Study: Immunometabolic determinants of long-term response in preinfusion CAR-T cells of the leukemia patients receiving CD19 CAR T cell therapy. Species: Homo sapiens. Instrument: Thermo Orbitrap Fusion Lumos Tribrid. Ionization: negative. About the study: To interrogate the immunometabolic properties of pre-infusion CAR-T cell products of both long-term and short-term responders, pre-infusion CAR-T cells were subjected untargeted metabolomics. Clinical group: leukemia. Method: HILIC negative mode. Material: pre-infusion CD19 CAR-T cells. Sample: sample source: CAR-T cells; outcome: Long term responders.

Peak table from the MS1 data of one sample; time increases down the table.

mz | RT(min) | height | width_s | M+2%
202.1122 | 9.88 | 3.9e4 | 4 | -
201.3521 | 9.88 | 3.8e4 | 4 | -
85.0043 | 9.88 | 1.7e5 | 8 | -
91.0302 | 9.88 | 7.8e4 | 3 | -
128.0353 | 9.89 | 1.1e5 | 6 | -
121.0295 | 9.89 | 1.1e5 | 8 | -
111.0200 | 9.90 | 2.2e5 | 4 | -
124.1219 | 9.90 | 1.3e5 | 5 | -
260.9631 | 9.90 | 1.3e5 | 20 | -
208.9343 | 9.90 | 6.4e4 | 22 | -
343.0372 | 9.90 | 4.6e4 | 11 | 26
258.9263 | 9.90 | 4.2e4 | 19 | -
220.9707 | 9.90 | 2.9e4 | 28 | -
210.9312 | 9.90 | 2.5e4 | 21 | -
238.9812 | 9.91 | 1.5e5 | 21 | -
202.0606 | 9.91 | 1.3e5 | 6 | -
178.9602 | 9.91 | 1.1e5 | 22 | -
202.0994 | 9.91 | 1.1e5 | 2 | -
283.0285 | 9.91 | 9.3e4 | 25 | 16
254.9484 | 9.91 | 8.4e4 | 19 | -
119.0170 | 9.91 | 8.2e4 | 24 | -
276.9370 | 9.91 | 6.6e4 | 23 | -
379.0039 | 9.91 | 5.6e4 | 11 | 31
320.9718 | 9.91 | 5.5e4 | 7 | -
236.9922 | 9.91 | 4.5e4 | 20 | -
314.8931 | 9.91 | 3.5e4 | 10 | -
184.0102 | 9.91 | 3.5e4 | 16 | -
187.0100 | 9.91 | 3.1e4 | 19 | -
280.9082 | 9.91 | 2.8e4 | 7 | -
111.0200 | 9.94 | 2.0e5 | 4 | -
101.0244 | 9.94 | 8.2e4 | 3 | -
91.0301 | 9.94 | 7.2e4 | 3 | -
202.4732 | 9.95 | 6.8e4 | 3 | -
202.0457 | 9.95 | 5.2e4 | 6 | -
201.0711 | 9.95 | 3.3e4 | 6 | -
202.0930 | 9.96 | 2.1e5 | 2 | -
202.0963 | 9.96 | 1.2e5 | 3 | -
202.1027 | 9.96 | 7.4e4 | 2 | -
89.8136 | 9.96 | 2.5e4 | 4 | -
121.0295 | 9.97 | 1.2e5 | 4 | -
123.9021 | 9.99 | 2.6e4 | 51 | -
111.0200 | 10.02 | 2.2e5 | 3 | -
112.9993 | 10.02 | 1.7e5 | 4 | -
85.0043 | 10.02 | 1.4e5 | 3 | -
131.0350 | 10.02 | 5.2e4 | 23 | -
121.0295 | 10.03 | 1.4e5 | 4 | -
128.0354 | 10.03 | 1.1e5 | 4 | -
91.0302 | 10.03 | 8.7e4 | 7 | -
116.9286 | 10.03 | 7.1e4 | 26 | -
298.9190 | 10.03 | 3.7e4 | 25 | -
88.0040 | 10.04 | 1.6e5 | 3 | -
115.0401 | 10.04 | 1.2e5 | 6 | -
87.0088 | 10.04 | 1.2e5 | 16 | -
129.0558 | 10.04 | 9.9e4 | 34 | -
116.0353 | 10.05 | 8.8e4 | 23 | -
202.0930 | 10.06 | 2.3e5 | 3 | -
201.3522 | 10.06 | 3.0e4 | 6 | -
202.8093 | 10.06 | 2.5e4 | 6 | -
111.0200 | 10.10 | 2.6e5 | 4 | -
133.0143 | 10.10 | 1.3e5 | 11 | -
202.0643 | 10.11 | 2.8e5 | 3 | -
85.0043 | 10.11 | 1.5e5 | 8 | -
121.0296 | 10.11 | 1.4e5 | 11 | -
124.1220 | 10.11 | 1.3e5 | 17 | -
128.0354 | 10.11 | 1.3e5 | 9 | -
100.0040 | 10.11 | 9.5e4 | 9 | -
91.0302 | 10.11 | 9.5e4 | 2 | -
129.0194 | 10.11 | 8.1e4 | 23 | -
92.0254 | 10.11 | 7.1e4 | 23 | -
202.4729 | 10.11 | 6.6e4 | 3 | -
196.9947 | 10.11 | 5.3e4 | 48 | -
202.1023 | 10.11 | 4.7e4 | 3 | -
342.9663 | 10.11 | 3.6e4 | 22 | -
256.9611 | 10.11 | 3.3e4 | 47 | -
263.9497 | 10.11 | 2.5e4 | 23 | -
115.0401 | 10.12 | 1.2e5 | 4 | -
101.0244 | 10.12 | 1.0e5 | 18 | -
91.0302 | 10.17 | 8.2e4 | 3 | -
88.0040 | 10.18 | 1.6e5 | 4 | -
115.0401 | 10.18 | 1.1e5 | 4 | -
87.0088 | 10.19 | 1.1e5 | 6 | -
114.0197 | 10.19 | 9.2e4 | 17 | -
133.0143 | 10.22 | 1.4e5 | 6 | -
100.0040 | 10.22 | 8.8e4 | 9 | -
111.0088 | 10.22 | 7.9e4 | 7 | -
102.0197 | 10.22 | 6.1e4 | 18 | -
197.0493 | 10.23 | 3.2e4 | 27 | -
202.0895 | 10.24 | 2.2e5 | 3 | -
202.0931 | 10.24 | 2.0e5 | 3 | -
202.0962 | 10.24 | 8.5e4 | 3 | -
201.6861 | 10.24 | 5.5e4 | 4 | -
202.1026 | 10.24 | 4.8e4 | 3 | -
202.4747 | 10.24 | 4.6e4 | 4 | -
202.0437 | 10.24 | 3.4e4 | 5 | -
88.0040 | 10.25 | 1.6e5 | 4 | -
87.0088 | 10.25 | 1.4e5 | 7 | -
106.0411 | 10.25 | 3.9e4 | 7 | -
202.1055 | 10.25 | 3.0e4 | 4 | -
202.0994 | 10.26 | 8.6e4 | 5 | -
111.0200 | 10.27 | 2.6e5 | 15 | -
112.9993 | 10.27 | 2.0e5 | 4 | -
88.0040 | 10.27 | 1.9e5 | 5 | -
115.0401 | 10.27 | 1.4e5 | 8 | -
85.0043 | 10.27 | 1.4e5 | 6 | -
121.0295 | 10.27 | 1.3e5 | 3 | -
124.1219 | 10.27 | 1.2e5 | 3 | -
129.0558 | 10.27 | 1.0e5 | 6 | -
111.0088 | 10.27 | 8.6e4 | 3 | -
131.0350 | 10.27 | 5.2e4 | 11 | -
132.8679 | 10.27 | 3.6e4 | 28 | -
121.0445 | 10.28 | 1.0e5 | 24 | -
91.0302 | 10.28 | 9.5e4 | 8 | -
114.0276 | 10.28 | 5.1e4 | 33 | -
113.0214 | 10.28 | 4.1e4 | 20 | -
98.0247 | 10.29 | 1.3e5 | 31 | -
133.0143 | 10.30 | 2.1e5 | 6 | -
121.0295 | 10.31 | 1.3e5 | 2 | -
124.1219 | 10.31 | 1.3e5 | 2 | -
202.0611 | 10.32 | 1.2e5 | 4 | -
202.0573 | 10.32 | 1.1e5 | 6 | -
154.9474 | 10.32 | 6.2e4 | 14 | -
201.6841 | 10.32 | 5.4e4 | 6 | -
202.1026 | 10.32 | 5.2e4 | 4 | -
334.8730 | 10.32 | 2.7e4 | 25 | -
100.0040 | 10.33 | 9.8e4 | 3 | -
202.8095 | 10.33 | 3.4e4 | 4 | -
115.0401 | 10.36 | 1.5e5 | 7 | -
100.0040 | 10.37 | 9.9e4 | 7 | -
196.0485 | 10.38 | 9.1e4 | 32 | -
336.8874 | 10.38 | 5.9e4 | 22 | -
194.0388 | 10.38 | 4.0e4 | 32 | -
121.0296 | 10.44 | 1.6e5 | 13 | -
124.1220 | 10.44 | 1.6e5 | 8 | -
91.0302 | 10.44 | 1.1e5 | 10 | -
128.0354 | 10.45 | 1.7e5 | 8 | -
112.9992 | 10.46 | 2.3e5 | 4 | -
202.1025 | 10.46 | 3.5e4 | 6 | -
202.0900 | 10.47 | 1.8e5 | 4 | -
124.0405 | 10.47 | 1.1e5 | 87 | -
293.1759 | 10.47 | 3.4e4 | 44 | -
202.4760 | 10.47 | 2.6e4 | 13 | -
112.9993 | 10.50 | 2.2e5 | 3 | -
202.0470 | 10.51 | 3.4e4 | 9 | -
88.0040 | 10.52 | 2.0e5 | 13 | -
115.0401 | 10.52 | 1.7e5 | 5 | -
87.0087 | 10.52 | 1.5e5 | 4 | -
124.0404 | 10.52 | 1.0e5 | 4 | -
91.0302 | 10.52 | 1.0e5 | 3 | -
100.0040 | 10.52 | 9.7e4 | 6 | -
201.6824 | 10.52 | 3.4e4 | 3 | -
101.0245 | 10.53 | 1.2e5 | 17 | -
124.1219 | 10.54 | 1.5e5 | 6 | -
112.9992 | 10.55 | 2.3e5 | 3 | -
111.0200 | 10.56 | 2.9e5 | 7 | -
202.0577 | 10.56 | 7.9e4 | 4 | -
202.0612 | 10.56 | 7.6e4 | 10 | -
121.0295 | 10.57 | 1.5e5 | 2 | -
260.9756 | 10.57 | 3.8e4 | 31 | -
224.9892 | 10.58 | 4.5e4 | 24 | -
268.9421 | 10.59 | 2.5e5 | 18 | 4
216.9283 | 10.59 | 1.7e5 | 28 | -
198.9183 | 10.59 | 7.9e4 | 27 | -
292.9134 | 10.59 | 7.8e4 | 19 | -
230.9800 | 10.59 | 5.5e4 | 22 | -
208.9209 | 10.59 | 4.6e4 | 17 | -
314.9055 | 10.59 | 4.2e4 | 26 | -
314.9786 | 10.59 | 4.1e4 | 20 | -
330.8691 | 10.59 | 3.4e4 | 18 | -
298.9315 | 10.59 | 3.1e4 | 27 | -
202.0523 | 10.59 | 3.0e4 | 4 | -
308.8871 | 10.59 | 3.0e4 | 24 | -
240.8707 | 10.59 | 2.8e4 | 21 | -
263.9397 | 10.59 | 2.5e4 | 21 | -
210.9098 | 10.60 | 1.9e5 | 22 | -
115.0401 | 10.60 | 1.7e5 | 7 | 6
124.1220 | 10.60 | 1.7e5 | 20 | -
91.0302 | 10.60 | 1.2e5 | 4 | -
114.0197 | 10.60 | 1.2e5 | 23 | -
122.0248 | 10.60 | 1.0e5 | 52 | -
236.9712 | 10.60 | 9.4e4 | 22 | -
147.0120 | 10.60 | 6.4e4 | 19 | -
231.9784 | 10.60 | 6.1e4 | 29 | -
202.1026 | 10.60 | 3.7e4 | 5 | -
119.0251 | 10.60 | 3.3e4 | 28 | -
212.9104 | 10.60 | 3.0e4 | 27 | -
83.0251 | 10.62 | 2.4e5 | 16 | -
106.0412 | 10.62 | 2.2e5 | 10 | -
91.0302 | 10.62 | 1.5e5 | 9 | -
86.0248 | 10.62 | 6.2e4 | 22 | -
113.0357 | 10.62 | 5.9e4 | 23 | -
82.0299 | 10.62 | 5.0e4 | 17 | -
107.0252 | 10.62 | 4.3e4 | 10 | -
132.0304 | 10.62 | 4.2e4 | 18 | -
134.0362 | 10.62 | 4.1e4 | 15 | -
76.0121 | 10.62 | 3.1e4 | 25 | -
136.0517 | 10.62 | 3.1e4 | 13 | -
108.0205 | 10.62 | 2.9e4 | 10 | -
148.0518 | 10.62 | 2.5e4 | 11 | -
99.0088 | 10.63 | 1.3e5 | 2 | -
291.9889 | 10.63 | 5.6e4 | 19 | -
88.0041 | 10.64 | 2.6e5 | 28 | -
118.0228 | 10.64 | 1.3e5 | 4 | -
95.0251 | 10.65 | 2.0e5 | 39 | -
116.0354 | 10.65 | 1.5e5 | 46 | -
122.0361 | 10.65 | 4.7e4 | 10 | -
84.0091 | 10.65 | 3.0e4 | 18 | -
121.0408 | 10.65 | 2.9e4 | 15 | -
138.0310 | 10.65 | 2.5e4 | 11 | -
234.9139 | 10.67 | 4.6e4 | 8 | -
202.0563 | 10.67 | 3.9e4 | 3 | -
252.9244 | 10.70 | 3.5e4 | 8 | -
72.9931 | 10.71 | 2.3e5 | 30 | -
114.0198 | 10.71 | 1.5e5 | 7 | -
103.0038 | 10.71 | 1.1e5 | 10 | -
93.0095 | 10.71 | 4.9e4 | 22 | -
202.0899 | 10.73 | 1.2e5 | 14 | -
75.0102 | 10.74 | 4.4e4 | 6 | -
175.0249 | 10.75 | 1.4e5 | 15 | -
157.0144 | 10.75 | 2.6e4 | 17 | -
134.0521 | 10.75 | 2.5e4 | 6 | -
90.0197 | 10.76 | 5.1e4 | 16 | -
249.9782 | 10.76 | 2.8e4 | 23 | -
112.9993 | 10.77 | 2.7e5 | 15 | -
124.0405 | 10.77 | 1.5e5 | 17 | -
99.0088 | 10.77 | 1.3e5 | 22 | -
202.0612 | 10.79 | 5.7e4 | 11 | -
114.0197 | 10.83 | 1.4e5 | 3 | -
91.0302 | 10.84 | 1.4e5 | 4 | -
94.0299 | 10.84 | 1.1e5 | 38 | -
124.0405 | 10.89 | 1.6e5 | 8 | -
96.9758 | 10.93 | 2.8e4 | 4 | -
91.0302 | 10.94 | 1.2e5 | 6 | -
202.0893 | 10.94 | 9.3e4 | 3 | -
202.0897 | 11.00 | 1.4e5 | 3 | -
202.4740 | 11.00 | 3.5e4 | 7 | -
201.6819 | 11.00 | 2.8e4 | 9 | -
91.0302 | 11.01 | 1.3e5 | 4 | -
88.9881 | 11.01 | 3.5e4 | 60 | -
112.9993 | 11.01 | 2.8e5 | 13 | -
87.0088 | 11.01 | 2.0e5 | 29 | -
124.1220 | 11.02 | 1.6e5 | 9 | -
202.0612 | 11.03 | 1.0e5 | 3 | -
202.0994 | 11.03 | 5.5e4 | 6 | -
336.8875 | 11.03 | 4.9e4 | 24 | -
202.0548 | 11.03 | 4.2e4 | 7 | -
197.0493 | 11.03 | 2.7e4 | 26 | -
129.0194 | 11.04 | 1.1e5 | 55 | -
240.8707 | 11.04 | 2.9e4 | 39 | -
202.0644 | 11.05 | 1.9e5 | 11 | -
194.0388 | 11.05 | 3.4e4 | 36 | -
298.9316 | 11.05 | 3.0e4 | 39 | -
202.0900 | 11.06 | 1.2e5 | 4 | -
260.9757 | 11.06 | 3.6e4 | 47 | -
314.9057 | 11.06 | 2.9e4 | 31 | -
202.4753 | 11.07 | 3.0e4 | 24 | -
282.9577 | 11.07 | 2.6e4 | 41 | -
122.0249 | 11.08 | 1.4e5 | 26 | -
91.0302 | 11.08 | 1.4e5 | 4 | -
196.9947 | 11.08 | 2.9e4 | 41 | -
124.0405 | 11.14 | 1.7e5 | 16 | -
91.0302 | 11.14 | 1.4e5 | 3 | -
208.9345 | 11.14 | 6.0e4 | 42 | -
88.0040 | 11.14 | 2.6e5 | 8 | -
87.0088 | 11.15 | 2.1e5 | 6 | -
202.0899 | 11.15 | 1.6e5 | 5 | -
96.9761 | 11.15 | 3.5e4 | 6 | -
273.9786 | 11.15 | 3.3e4 | 46 | -
202.0505 | 11.17 | 3.3e4 | 9 | -
202.0612 | 11.20 | 9.2e4 | 19 | -
87.0088 | 11.21 | 2.2e5 | 3 | -
96.9761 | 11.22 | 3.7e4 | 7 | -
210.9313 | 11.23 | 3.0e4 | 40 | -
122.0248 | 11.24 | 1.5e5 | 6 | -
95.0251 | 11.25 | 2.2e5 | 21 | -
128.0354 | 11.25 | 2.0e5 | 56 | -
91.0302 | 11.25 | 1.5e5 | 7 | -
88.0040 | 11.26 | 2.7e5 | 7 | -
234.9758 | 11.26 | 2.4e5 | 46 | -
247.9563 | 11.26 | 4.8e4 | 36 | -
202.0294 | 11.26 | 3.5e4 | 5 | -
165.0670 | 11.26 | 3.4e4 | 79 | -
201.6829 | 11.27 | 3.6e4 | 5 | -
124.0404 | 11.28 | 1.8e5 | 7 | -
199.0363 | 11.28 | 2.8e4 | 56 | -
87.0088 | 11.28 | 2.3e5 | 4 | -
118.0299 | 11.28 | 7.6e4 | 110 | -
352.8511 | 11.28 | 2.6e4 | 37 | -
124.1220 | 11.29 | 1.9e5 | 12 | -
91.0301 | 11.29 | 1.5e5 | 3 | -
202.0900 | 11.30 | 1.4e5 | 16 | -
116.0353 | 11.30 | 1.4e5 | 11 | -
202.1024 | 11.30 | 3.2e4 | 29 | -
90.0278 | 11.31 | 4.0e4 | 92 | -
201.6851 | 11.31 | 3.5e4 | 9 | -
96.9762 | 11.32 | 3.8e4 | 28 | -
114.0197 | 11.33 | 1.7e5 | 31 | -
186.8656 | 11.33 | 2.6e4 | 38 | -
276.9406 | 11.34 | 8.5e4 | 30 | -
330.8694 | 11.34 | 4.3e4 | 36 | -
236.9483 | 11.34 | 3.3e4 | 29 | -
144.0303 | 11.34 | 3.0e4 | 112 | -
286.8984 | 11.34 | 2.7e4 | 26 | -
87.0088 | 11.35 | 2.1e5 | 2 | -
368.8994 | 11.35 | 3.8e4 | 28 | -
220.9958 | 11.35 | 3.6e4 | 28 | -
202.0543 | 11.36 | 4.2e4 | 10 | -
88.0040 | 11.37 | 2.7e5 | 3 | -
165.0751 | 11.37 | 5.3e4 | 86 | -
120.0605 | 11.37 | 2.9e4 | 72 | -
124.1220 | 11.38 | 1.8e5 | 82 | -
202.0580 | 11.38 | 6.7e4 | 10 | -
202.4724 | 11.39 | 3.1e4 | 12 | -
245.9437 | 11.39 | 3.0e4 | 21 | -
210.9099 | 11.40 | 2.0e5 | 42 | -
254.9589 | 11.40 | 1.2e5 | 30 | -
374.9921 | 11.40 | 4.0e4 | 23 | -
242.9665 | 11.40 | 2.7e4 | 45 | -
390.9647 | 11.41 | 6.0e4 | 26 | -
91.0302 | 11.42 | 1.8e5 | 10 | -
127.0013 | 11.42 | 7.7e4 | 43 | -
184.8867 | 11.42 | 3.2e4 | 29 | -
114.0197 | 11.44 | 1.7e5 | 15 | -
88.0040 | 11.45 | 2.8e5 | 5 | -
230.9801 | 11.45 | 8.8e4 | 38 | -
215.9599 | 11.45 | 4.3e4 | 47 | -
292.9135 | 11.46 | 1.0e5 | 39 | -
308.8871 | 11.46 | 3.3e4 | 37 | -
202.0536 | 11.46 | 3.3e4 | 10 | -
192.9587 | 11.46 | 3.0e4 | 28 | -
202.9871 | 11.46 | 4.1e4 | 25 | -
299.0062 | 11.47 | 8.5e4 | 32 | -
358.9440 | 11.47 | 3.2e4 | 30 | -
202.0295 | 11.47 | 2.6e4 | 7 | -
157.0256 | 11.47 | 2.6e4 | 47 | -
122.0248 | 11.48 | 1.6e5 | 21 | -
218.9597 | 11.48 | 3.3e4 | 32 | -
221.0666 | 11.48 | 2.7e4 | 66 | -
202.0612 | 11.49 | 7.0e4 | 9 | -
208.9305 | 11.49 | 4.2e4 | 24 | -
381.0093 | 11.49 | 2.6e4 | 22 | -
268.9421 | 11.50 | 2.2e5 | 39 | -
240.9696 | 11.50 | 4.4e4 | 54 | -
223.0200 | 11.50 | 2.6e4 | 77 | -
208.9209 | 11.51 | 3.9e4 | 39 | -
374.9164 | 11.51 | 3.7e4 | 39 | -
233.9785 | 11.52 | 9.3e4 | 39 | -
314.9786 | 11.52 | 6.9e4 | 37 | -
124.0405 | 11.53 | 1.8e5 | 11 | -
91.0302 | 11.53 | 1.4e5 | 3 | -
202.0897 | 11.54 | 1.1e5 | 8 | -
202.0548 | 11.55 | 3.3e4 | 4 | -
311.1689 | 11.56 | 3.7e4 | 7 | -
201.6858 | 11.56 | 3.7e4 | 7 | -
325.1845 | 11.58 | 3.2e4 | 7 | -
172.8306 | 11.59 | 8.9e4 | 50 | -
118.0228 | 11.61 | 6.5e4 | 7 | -
133.0144 | 11.62 | 2.3e5 | 5 | -
175.0249 | 11.62 | 5.8e4 | 5 | -
103.0038 | 11.62 | 4.6e4 | 7 | -
105.0194 | 11.62 | 3.4e4 | 118 | -
91.0302 | 11.63 | 1.9e5 | 6 | -
170.8333 | 11.65 | 1.7e5 | 44 | -
102.0197 | 11.65 | 1.3e5 | 103 | -
168.8363 | 11.65 | 1.1e5 | 43 | -
125.0358 | 11.65 | 7.5e4 | 7 | -
132.8680 | 11.65 | 4.8e4 | 33 | -
174.8286 | 11.65 | 4.3e4 | 35 | -
134.8654 | 11.65 | 3.5e4 | 24 | -
90.0098 | 11.65 | 3.5e4 | 3 | -
90.0197 | 11.65 | 2.5e4 | 5 | -
100.0041 | 11.66 | 1.8e5 | 98 | -
99.0201 | 11.66 | 7.3e4 | 20 | -
74.0248 | 11.66 | 5.6e4 | 105 | -
139.0514 | 11.66 | 4.7e4 | 8 | -
152.0467 | 11.66 | 3.8e4 | 6 | -
108.0205 | 11.66 | 3.4e4 | 4 | -
84.0092 | 11.66 | 2.7e4 | 5 | -
132.0304 | 11.66 | 2.6e4 | 7 | -
91.0303 | 11.67 | 2.5e5 | 3 | -
124.0405 | 11.67 | 2.0e5 | 10 | -
114.0198 | 11.67 | 2.0e5 | 18 | -
116.0354 | 11.67 | 1.9e5 | 25 | -
92.0255 | 11.67 | 1.6e5 | 12 | -
110.0249 | 11.67 | 1.1e5 | 112 | -
97.0408 | 11.67 | 6.5e4 | 6 | -
123.0219 | 11.67 | 6.5e4 | 96 | -
291.9889 | 11.67 | 6.4e4 | 8 | -
130.0510 | 11.67 | 4.9e4 | 110 | -
140.0467 | 11.67 | 3.0e4 | 6 | -
249.9782 | 11.67 | 2.8e4 | 10 | -
72.0091 | 11.67 | 2.7e4 | 74 | -
127.0514 | 11.67 | 4.1e4 | 71 | -
87.0200 | 11.67 | 4.1e4 | 99 | -
169.0619 | 11.67 | 3.8e4 | 9 | -
126.0310 | 11.67 | 3.4e4 | 20 | -
159.0776 | 11.67 | 3.1e4 | 66 | -
167.0463 | 11.67 | 3.0e4 | 19 | -
128.0354 | 11.68 | 2.1e5 | 19 | -
94.0299 | 11.68 | 1.3e5 | 78 | -
115.0513 | 11.68 | 7.9e4 | 69 | -
